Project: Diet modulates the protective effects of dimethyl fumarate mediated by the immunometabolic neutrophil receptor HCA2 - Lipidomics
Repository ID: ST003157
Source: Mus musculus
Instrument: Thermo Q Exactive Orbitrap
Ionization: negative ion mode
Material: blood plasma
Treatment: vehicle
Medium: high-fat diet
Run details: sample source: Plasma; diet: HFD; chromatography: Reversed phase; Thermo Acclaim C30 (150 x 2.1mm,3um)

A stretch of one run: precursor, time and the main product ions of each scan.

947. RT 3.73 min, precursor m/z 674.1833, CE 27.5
Big peaks, 20-100%: [511.1603 526.1813 570.1735 602.1635]
Mid-size peaks, 5-20%: [66.9096 91.9728 91.9785 540.1646]
Small peaks, 0-5%: [66.9061]

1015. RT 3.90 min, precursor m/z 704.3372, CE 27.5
Big peaks, 20-100%: [91.9732 91.9783 112.9869 413.7676]

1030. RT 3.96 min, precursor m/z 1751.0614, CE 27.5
Big peaks, 20-100%: [127.5180 130.1078 180.9743 283.2633 454.7112 508.3387 769.8681 855.6100]

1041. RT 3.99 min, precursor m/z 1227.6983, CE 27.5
Big peaks, 20-100%: [112.9873]
Mid-size peaks, 5-20%: [91.9718 91.9770 121.8636 207.2408 210.9855 508.3391 553.0248 568.4227]
Small peaks, 0-5%: [99.8557]

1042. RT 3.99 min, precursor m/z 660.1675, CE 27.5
Big peaks, 20-100%: [91.9719 91.9782 526.1837 570.1735 602.1626]
Mid-size peaks, 5-20%: [58.9051 116.0668 131.9486 176.0975 472.2320 511.1587]

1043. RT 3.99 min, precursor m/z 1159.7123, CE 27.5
Big peaks, 20-100%: [112.9872]
Mid-size peaks, 5-20%: [91.9720 91.9786 283.2652 508.3412]
Small peaks, 0-5%: [471.5112]

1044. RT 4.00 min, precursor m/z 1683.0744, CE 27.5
Big peaks, 20-100%: [283.2647 508.3403]
Mid-size peaks, 5-20%: [130.9067 145.4923 147.7633 155.2841 167.0755 236.5263 265.2805 479.0290]

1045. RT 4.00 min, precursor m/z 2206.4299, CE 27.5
Big peaks, 20-100%: [283.2637 508.3406]
Mid-size peaks, 5-20%: [155.7159 159.5634 170.0267 172.5343 218.4343 252.5852 288.6840 459.9329 475.1040 1798.9121]

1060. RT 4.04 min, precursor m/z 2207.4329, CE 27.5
Big peaks, 20-100%: [283.2648 508.3425]
Mid-size peaks, 5-20%: [260.5201 321.3222 344.9153 394.3602 509.3456]
Small peaks, 0-5%: [224.0714 235.4983]

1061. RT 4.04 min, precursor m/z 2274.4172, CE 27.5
Big peaks, 20-100%: [283.2654 293.3187 508.3441 1026.3333 1259.1466 1322.1158]
Mid-size peaks, 5-20%: [160.7299 180.4406 206.1417 409.3729 420.1703]

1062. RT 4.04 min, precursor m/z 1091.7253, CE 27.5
Big peaks, 20-100%: [283.2645 508.3413]
Mid-size peaks, 5-20%: [224.0699]
Small peaks, 0-5%: [91.9733 242.0811]

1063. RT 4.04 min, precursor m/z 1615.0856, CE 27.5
Big peaks, 20-100%: [283.2644 508.3414]
Small peaks, 0-5%: [224.0701 283.2321]

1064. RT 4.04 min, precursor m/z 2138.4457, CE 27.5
Big peaks, 20-100%: [283.2644 508.3413]
Mid-size peaks, 5-20%: [509.3452]
Small peaks, 0-5%: [224.0713 284.2690 568.3611]

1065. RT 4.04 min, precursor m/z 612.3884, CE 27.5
Big peaks, 20-100%: [89.0251]
Mid-size peaks, 5-20%: [91.9726 283.2646 508.3396]
Small peaks, 0-5%: [91.9791]

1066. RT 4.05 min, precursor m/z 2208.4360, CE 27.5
Big peaks, 20-100%: [283.2644 508.3413 509.3442]
Mid-size peaks, 5-20%: [172.7044 180.2953 250.9057 253.4735 335.5116 343.5200 678.4690 819.0695]

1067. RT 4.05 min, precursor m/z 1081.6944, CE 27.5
Big peaks, 20-100%: [91.9778 283.2644 508.3422]
Mid-size peaks, 5-20%: [91.9715 217.1396 337.2871 1014.1819]

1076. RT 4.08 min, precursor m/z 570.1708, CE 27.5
Big peaks, 20-100%: [283.2645 284.2679 285.2709 509.3445 510.3471]
Mid-size peaks, 5-20%: [224.0702 225.0732]
Small peaks, 0-5%: [78.9594 91.9745 152.9969 226.0746 242.0803 508.3409]

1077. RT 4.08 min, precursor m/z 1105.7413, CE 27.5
Big peaks, 20-100%: [91.9745 92.0384 129.0472 204.2041 283.2646 323.1120 508.3415 534.2263 604.0314 629.9500 1094.4126]
Mid-size peaks, 5-20%: [103.9328]

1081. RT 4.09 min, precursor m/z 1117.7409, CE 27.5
Big peaks, 20-100%: [91.9767 283.2646 309.2805 508.3409 534.3607]
Mid-size peaks, 5-20%: [150.1687 187.8384 302.9736]

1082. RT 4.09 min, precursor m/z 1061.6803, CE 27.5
Big peaks, 20-100%: [91.9772 283.2635 538.3152]
Mid-size peaks, 5-20%: [232.8669 507.3937 674.5817]

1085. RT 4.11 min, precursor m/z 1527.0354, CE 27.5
Big peaks, 20-100%: [124.4332 283.2639 480.3127 723.1882 1126.4069]
Mid-size peaks, 5-20%: [113.1148 321.4086 451.1964]

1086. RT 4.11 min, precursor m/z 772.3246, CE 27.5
Big peaks, 20-100%: [91.9741 103.9552 112.9872 167.1118 361.0074 388.3604]
Mid-size peaks, 5-20%: [55.9803 107.1075]

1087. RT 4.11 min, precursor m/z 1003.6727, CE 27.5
Big peaks, 20-100%: [283.2644 480.3102]
Mid-size peaks, 5-20%: [91.9728 196.0397]
Small peaks, 0-5%: [91.9790 283.2325 310.3841]

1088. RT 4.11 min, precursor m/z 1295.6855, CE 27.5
Big peaks, 20-100%: [112.9871]
Mid-size peaks, 5-20%: [91.9729 91.9779 93.9747 180.9743 389.2359 848.7039 895.2986 899.5501 1071.0298]

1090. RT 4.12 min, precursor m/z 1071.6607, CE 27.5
Big peaks, 20-100%: [283.2643 480.3101]
Mid-size peaks, 5-20%: [91.9779 152.8121 194.2317 269.9637 294.7695 485.8948 528.0142 962.0627]

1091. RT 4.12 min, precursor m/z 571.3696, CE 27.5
Big peaks, 20-100%: [91.9769 283.2642 284.2680 285.2715 286.2728 511.3467]
Mid-size peaks, 5-20%: [51.9738 97.8738 169.8515 183.8628 351.2845 359.9686 510.3474]

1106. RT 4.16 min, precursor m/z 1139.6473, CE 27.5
Big peaks, 20-100%: [91.9751 283.2643 480.3114 540.8467 600.9941 858.9046]

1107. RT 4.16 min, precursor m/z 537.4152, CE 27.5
Big peaks, 20-100%: [315.2549 537.4161]
Mid-size peaks, 5-20%: [91.9729 275.1495 475.4129]

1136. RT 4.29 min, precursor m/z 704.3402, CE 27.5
Big peaks, 20-100%: [75.0408 91.9755 112.9867 114.9930 123.0236 159.8679 176.1054 290.2195]

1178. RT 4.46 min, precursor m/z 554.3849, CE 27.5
Big peaks, 20-100%: [494.3620]
Mid-size peaks, 5-20%: [91.9750 147.1232 204.0700 405.2776]
Small peaks, 0-5%: [60.0387]

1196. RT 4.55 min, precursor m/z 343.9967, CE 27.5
Big peaks, 20-100%: [91.9770 256.0154 300.0054 343.9963]
Mid-size peaks, 5-20%: [59.0717 66.9917]

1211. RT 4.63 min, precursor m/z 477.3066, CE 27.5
Big peaks, 20-100%: [477.3048]
Mid-size peaks, 5-20%: [96.9610]
Small peaks, 0-5%: [53.0359 91.9727 91.9781 359.2709]

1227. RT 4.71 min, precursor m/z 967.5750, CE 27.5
Big peaks, 20-100%: [91.9738 91.9790 292.0207 437.2545 655.4267]

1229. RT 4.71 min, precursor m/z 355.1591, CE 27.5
Big peaks, 20-100%: [99.9268 116.9301 355.1587]
Mid-size peaks, 5-20%: [91.9732 100.9348 115.9221 325.1500 343.1575]
Small peaks, 0-5%: [84.9855 91.9783]

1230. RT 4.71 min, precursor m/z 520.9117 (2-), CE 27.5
Big peaks, 20-100%: [73.4690 79.8801 86.9176 91.9769 100.0830 451.0311 498.0445 611.6851]

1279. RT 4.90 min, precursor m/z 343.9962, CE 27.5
Big peaks, 20-100%: [70.9905 90.0920 91.9747 227.9856 254.1954 256.0166 300.0051 343.9969]

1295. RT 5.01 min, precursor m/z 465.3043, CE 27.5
Big peaks, 20-100%: [465.3046]
Mid-size peaks, 5-20%: [96.9610]

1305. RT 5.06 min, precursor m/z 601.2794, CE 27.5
Big peaks, 20-100%: [465.3047]
Mid-size peaks, 5-20%: [91.9774]
Small peaks, 0-5%: [55.0563 65.8860 245.9380 443.7878 449.9100 533.2908]

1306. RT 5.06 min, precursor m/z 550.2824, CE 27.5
Big peaks, 20-100%: [465.3045]
Mid-size peaks, 5-20%: [96.9612 550.2816]
Small peaks, 0-5%: [61.9883 91.9729 354.1294 466.3076]

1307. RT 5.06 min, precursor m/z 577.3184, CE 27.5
Big peaks, 20-100%: [465.3044]
Mid-size peaks, 5-20%: [91.9767 96.9613]
Small peaks, 0-5%: [156.1657 335.0305 465.2378 538.7177 577.3183]

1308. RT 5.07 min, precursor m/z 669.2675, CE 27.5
Big peaks, 20-100%: [465.3041]
Mid-size peaks, 5-20%: [91.9739 533.2917]
Small peaks, 0-5%: [61.9943 341.9483 425.7783 600.5582]

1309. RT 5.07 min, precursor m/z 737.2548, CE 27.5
Big peaks, 20-100%: [465.3043 533.2919]
Mid-size peaks, 5-20%: [91.9742 112.9870]
Small peaks, 0-5%: [51.9376 55.9704 59.9378 153.8744 407.9465]

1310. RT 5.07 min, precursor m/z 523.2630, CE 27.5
Big peaks, 20-100%: [465.3043]
Mid-size peaks, 5-20%: [91.9735 96.9613 523.2648]
Small peaks, 0-5%: [89.9223]

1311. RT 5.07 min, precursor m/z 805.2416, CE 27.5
Big peaks, 20-100%: [465.3037 533.2945]
Mid-size peaks, 5-20%: [77.0483 91.9725 91.9786 154.1450 189.7751 382.9618 589.4718]

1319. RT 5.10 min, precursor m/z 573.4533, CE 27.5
Big peaks, 20-100%: [573.4528]
Mid-size peaks, 5-20%: [70.9299 91.9758 134.9766 223.1340 277.2646 555.4438]

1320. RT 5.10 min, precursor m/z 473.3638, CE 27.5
Big peaks, 20-100%: [91.9773 473.3627]
Mid-size peaks, 5-20%: [79.9134 93.8797 405.6821 429.3779]

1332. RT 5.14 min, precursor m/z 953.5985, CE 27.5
Big peaks, 20-100%: [91.9774 368.7527 465.3030 514.4385 516.4276 568.0956 953.5907]
Mid-size peaks, 5-20%: [119.0342 242.9252]

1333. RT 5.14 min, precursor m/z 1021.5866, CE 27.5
Big peaks, 20-100%: [91.9751 346.7593 627.8547]
Mid-size peaks, 5-20%: [234.2619 343.3983 465.3025]

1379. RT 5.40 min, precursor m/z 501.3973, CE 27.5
Big peaks, 20-100%: [501.3945]
Mid-size peaks, 5-20%: [91.9725 91.9776 203.9654 439.3937 457.4074 483.3849]
Small peaks, 0-5%: [55.0014 74.0282 152.0316]

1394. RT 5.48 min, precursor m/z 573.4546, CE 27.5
Big peaks, 20-100%: [573.4525]
Mid-size peaks, 5-20%: [55.9155 91.9741 91.9792 151.9574 227.7753 386.1664 555.4404]
Small peaks, 0-5%: [58.0265 79.0944]

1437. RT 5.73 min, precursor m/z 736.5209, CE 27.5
Big peaks, 20-100%: [736.5197]
Small peaks, 0-5%: [91.9725 91.9785 519.1846]

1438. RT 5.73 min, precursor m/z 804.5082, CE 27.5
Big peaks, 20-100%: [736.5194]
Mid-size peaks, 5-20%: [91.9743]
Small peaks, 0-5%: [80.0220 253.9418 281.8123 627.5124 639.1956 715.2214]

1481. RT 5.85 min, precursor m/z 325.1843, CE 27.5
Big peaks, 20-100%: [325.1844]
Small peaks, 0-5%: [54.4215 89.6345 97.4115 118.2218 131.9640 160.3327 167.4952 200.8151]

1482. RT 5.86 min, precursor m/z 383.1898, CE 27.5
Big peaks, 20-100%: [116.9300 383.1898]
Mid-size peaks, 5-20%: [99.9269 115.9221 371.1898]
Small peaks, 0-5%: [84.9395 100.9346 117.9379 339.1995 353.1790 365.1786]

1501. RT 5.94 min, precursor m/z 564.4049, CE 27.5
Big peaks, 20-100%: [339.3271]
Mid-size peaks, 5-20%: [91.9728 91.9781 224.0706 564.4073]
Small peaks, 0-5%: [50.9302 233.8235 242.0804]

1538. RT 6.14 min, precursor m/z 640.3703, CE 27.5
Big peaks, 20-100%: [79.9577]
Mid-size peaks, 5-20%: [91.9731 91.9785 210.9959 560.4133 640.3702]
Small peaks, 0-5%: [219.2058 222.8990 544.4199 545.7339]

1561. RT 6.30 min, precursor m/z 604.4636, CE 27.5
Big peaks, 20-100%: [604.4626]
Mid-size peaks, 5-20%: [91.9767 166.1819 308.8512 350.2375]
Small peaks, 0-5%: [82.8902 176.0391 356.4142]

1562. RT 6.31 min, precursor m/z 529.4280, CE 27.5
Big peaks, 20-100%: [529.4270]
Mid-size peaks, 5-20%: [91.9736 92.0040 96.8830 137.0465 398.1014 433.2372 498.2962 509.9069 511.4149]

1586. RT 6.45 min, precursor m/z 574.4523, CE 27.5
Big peaks, 20-100%: [574.4518]
Small peaks, 0-5%: [56.9582 91.9753 171.9686 277.8600 307.2076]

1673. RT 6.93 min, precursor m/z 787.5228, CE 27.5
Big peaks, 20-100%: [91.9760 112.9873]
Mid-size peaks, 5-20%: [97.3615 140.7709 163.3292 701.0993]
Small peaks, 0-5%: [62.2749]
